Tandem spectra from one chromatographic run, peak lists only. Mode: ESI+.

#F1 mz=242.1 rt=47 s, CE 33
MZ                   RelativeIntensity %
189.0                20
206.4                5
207.1                16
223.9                100
224.9                30

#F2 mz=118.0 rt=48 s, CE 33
MZ                   RelativeIntensity %
99.9                 19
100.8                100
118.0                78

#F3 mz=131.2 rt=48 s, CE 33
MZ                   RelativeIntensity %
114.0                100
131.0                18

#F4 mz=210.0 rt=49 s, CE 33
MZ                   RelativeIntensity %
178.0                3
193.0                100
200.6                3

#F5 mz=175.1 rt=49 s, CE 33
MZ                   RelativeIntensity %
69.9                 3
83.9                 16
112.0                100
113.1                2
115.0                2
127.9                87
129.0                89
130.1                3
156.1                3
157.1                37
158.1                3

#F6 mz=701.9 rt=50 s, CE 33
MZ                   RelativeIntensity %
222.1                3
245.2                4
283.2                12
318.8                13
335.4                17
345.8                4
359.3                5
365.3                6
366.3                35
367.3                8
370.2                4
399.3                5
444.4                4
449.2                19
477.9                4
522.4                3
527.6                9
529.6                100
530.5                11
538.6                5
539.9                20
602.8                30
604.1                7
657.0                7
682.2                5
684.4                7

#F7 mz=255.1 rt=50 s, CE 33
MZ                   RelativeIntensity %
123.0                100

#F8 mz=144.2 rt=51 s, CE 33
MZ                   RelativeIntensity %
84.0                 100
84.9                 5
124.9                2
126.9                2
144.1                35

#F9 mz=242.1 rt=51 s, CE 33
MZ                   RelativeIntensity %
189.0                13
207.0                14
224.0                100
224.9                26

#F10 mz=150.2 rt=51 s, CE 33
MZ                   RelativeIntensity %
102.9                1
122.0                1
122.9                6
130.9                1
131.9                3
133.0                2
149.9                100

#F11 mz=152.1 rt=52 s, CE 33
MZ                   RelativeIntensity %
123.0                14
124.0                2
133.0                2
134.9                100
152.1                4

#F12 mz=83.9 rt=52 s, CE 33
MZ                   RelativeIntensity %
84.0                 100

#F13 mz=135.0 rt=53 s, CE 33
MZ                   RelativeIntensity %
88.0                 5
88.9                 100
106.7                39
115.9                9
116.9                14
135.0                21

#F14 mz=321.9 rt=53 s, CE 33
MZ                   RelativeIntensity %
278.0                100

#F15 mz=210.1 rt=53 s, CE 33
MZ                   RelativeIntensity %
175.2                4
192.2                11
192.9                100

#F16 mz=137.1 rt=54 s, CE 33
MZ                   RelativeIntensity %
135.9                100
137.0                10

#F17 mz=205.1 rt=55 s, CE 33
MZ                   RelativeIntensity %
83.9                 4
149.0                3
169.1                9
170.0                34
184.3                4
186.0                36
187.1                100
188.0                7

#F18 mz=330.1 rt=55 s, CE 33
MZ                   RelativeIntensity %
163.1                3
198.1                3
217.1                2
241.0                4
259.1                26
276.9                7
294.9                100
312.3                4
313.0                6

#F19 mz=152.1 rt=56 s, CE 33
MZ                   RelativeIntensity %
88.9                 2
108.8                3
110.0                3
122.9                25
124.0                4
132.3                1
133.1                5
134.8                53
136.0                1
152.0                100

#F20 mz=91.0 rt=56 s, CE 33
MZ                   RelativeIntensity %
62.9                 2
73.0                 9
74.0                 3
90.8                 100

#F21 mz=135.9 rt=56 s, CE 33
MZ                   RelativeIntensity %
89.0                 4
106.9                1
117.0                1
135.9                100

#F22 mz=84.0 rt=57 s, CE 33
MZ                   RelativeIntensity %
83.0                 2
83.9                 100

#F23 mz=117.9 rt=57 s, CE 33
MZ                   RelativeIntensity %
71.9                 100
117.9                30

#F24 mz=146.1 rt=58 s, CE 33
MZ                   RelativeIntensity %
59.8                 6
86.0                 14
86.9                 49
88.0                 1
103.9                41
104.9                2
110.9                2
127.2                6
128.0                67
128.9                34
146.1                100

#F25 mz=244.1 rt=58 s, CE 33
MZ                   RelativeIntensity %
84.0                 4
112.0                100

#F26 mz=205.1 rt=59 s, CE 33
MZ                   RelativeIntensity %
149.0                3
169.3                12
169.9                23
186.1                42
187.1                100
188.0                6

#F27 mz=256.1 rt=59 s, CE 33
MZ                   RelativeIntensity %
123.9                100

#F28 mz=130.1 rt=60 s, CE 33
MZ                   RelativeIntensity %
66.9                 1
84.0                 1
85.0                 13
110.9                2
112.0                8
113.0                1
130.0                100

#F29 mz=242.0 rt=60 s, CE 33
MZ                   RelativeIntensity %
177.1                3
207.1                2
223.3                4
224.3                24
224.9                100

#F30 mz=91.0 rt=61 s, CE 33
MZ                   RelativeIntensity %
61.9                 2
72.9                 13
74.0                 2
90.9                 100

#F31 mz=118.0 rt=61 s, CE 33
MZ                   RelativeIntensity %
71.9                 79
84.9                 2
98.8                 3
99.9                 4
100.9                2
117.9                100

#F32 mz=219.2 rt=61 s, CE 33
MZ                   RelativeIntensity %
71.9                 16
89.9                 73
97.9                 12
119.9                7
130.0                16
156.0                6
170.1                5
173.0                13
174.1                4
183.0                3
187.0                4
190.9                2
200.1                6
201.1                100
202.1                72
203.2                7

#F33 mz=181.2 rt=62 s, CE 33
MZ                   RelativeIntensity %
132.1                4
133.1                63
134.0                100
135.0                29
136.0                2
137.9                7
150.2                3
161.2                3
162.2                8
163.0                23
164.1                5

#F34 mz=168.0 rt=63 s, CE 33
MZ                   RelativeIntensity %
150.0                100

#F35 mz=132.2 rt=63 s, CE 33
MZ                   RelativeIntensity %
68.9                 4
87.0                 5
113.0                1
114.0                4
131.9                100

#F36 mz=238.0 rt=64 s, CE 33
MZ                   RelativeIntensity %
104.0                3
112.9                31
167.0                7
185.0                16
201.6                3
202.7                100
219.1                5
219.9                5
220.8                66

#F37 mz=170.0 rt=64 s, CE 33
MZ                   RelativeIntensity %
123.9                100
141.2                2
151.1                7
152.9                28

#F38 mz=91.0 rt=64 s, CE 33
MZ                   RelativeIntensity %
61.9                 2
73.0                 10
74.0                 3
90.9                 100

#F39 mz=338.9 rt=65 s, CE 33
MZ                   RelativeIntensity %
124.0                7
153.0                5
169.9                100

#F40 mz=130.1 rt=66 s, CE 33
MZ                   RelativeIntensity %
83.9                 11
110.9                1
112.1                1
129.9                100

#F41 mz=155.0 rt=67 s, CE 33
MZ                   RelativeIntensity %
107.0                8
108.0                27
109.0                24
136.1                8
137.0                100
138.0                71

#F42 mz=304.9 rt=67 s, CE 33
MZ                   RelativeIntensity %
135.9                7
153.1                100

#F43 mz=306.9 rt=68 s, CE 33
MZ                   RelativeIntensity %
152.9                100
154.0                91
155.0                7
173.9                2
260.2                3
261.2                3
274.0                5
288.2                6
289.2                13

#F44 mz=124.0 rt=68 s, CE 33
MZ                   RelativeIntensity %
94.9                 1
123.9                100

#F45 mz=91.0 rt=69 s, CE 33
MZ                   RelativeIntensity %
72.9                 5
90.9                 100

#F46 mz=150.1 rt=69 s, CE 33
MZ                   RelativeIntensity %
103.8                31
106.0                5
121.1                2
122.2                3
123.1                14
130.0                3
131.0                5
131.9                45
132.9                100
133.9                2
150.0                7

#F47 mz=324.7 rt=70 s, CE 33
MZ                   RelativeIntensity %
96.9                 24
100.0                9
111.9                13
163.1                66
190.9                6
192.2                12
203.2                13
208.9                6
218.2                6
245.6                7
247.2                6
250.3                6
262.3                14
267.3                7
278.0                22
279.1                13
280.1                12
281.2                5
282.6                7
289.4                16
291.9                11
293.1                6
295.9                6
296.9                7
306.0                93
307.0                100
308.3                27
309.3                7

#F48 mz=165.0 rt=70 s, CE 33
MZ                   RelativeIntensity %
83.9                 6
85.0                 6
106.0                20
107.0                43
120.0                3
121.0                9
130.9                12
132.0                17
133.0                100
134.0                5

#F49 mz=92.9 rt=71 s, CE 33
MZ                   RelativeIntensity %
73.9                 8
78.0                 8
83.2                 9
92.9                 100

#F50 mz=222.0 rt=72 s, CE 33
MZ                   RelativeIntensity %
113.0                9
169.0                11
186.9                100
203.2                2
204.2                12
204.9                14

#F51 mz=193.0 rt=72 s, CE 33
MZ                   RelativeIntensity %
147.0                6
174.9                100

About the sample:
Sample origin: Nicotiana tabacum
Strain: White Burley
Method: LC-MS positive ion mode, Thermo LTQ
Material: leaf
Study: M-CMV infected Nicotiana tabacum
Repository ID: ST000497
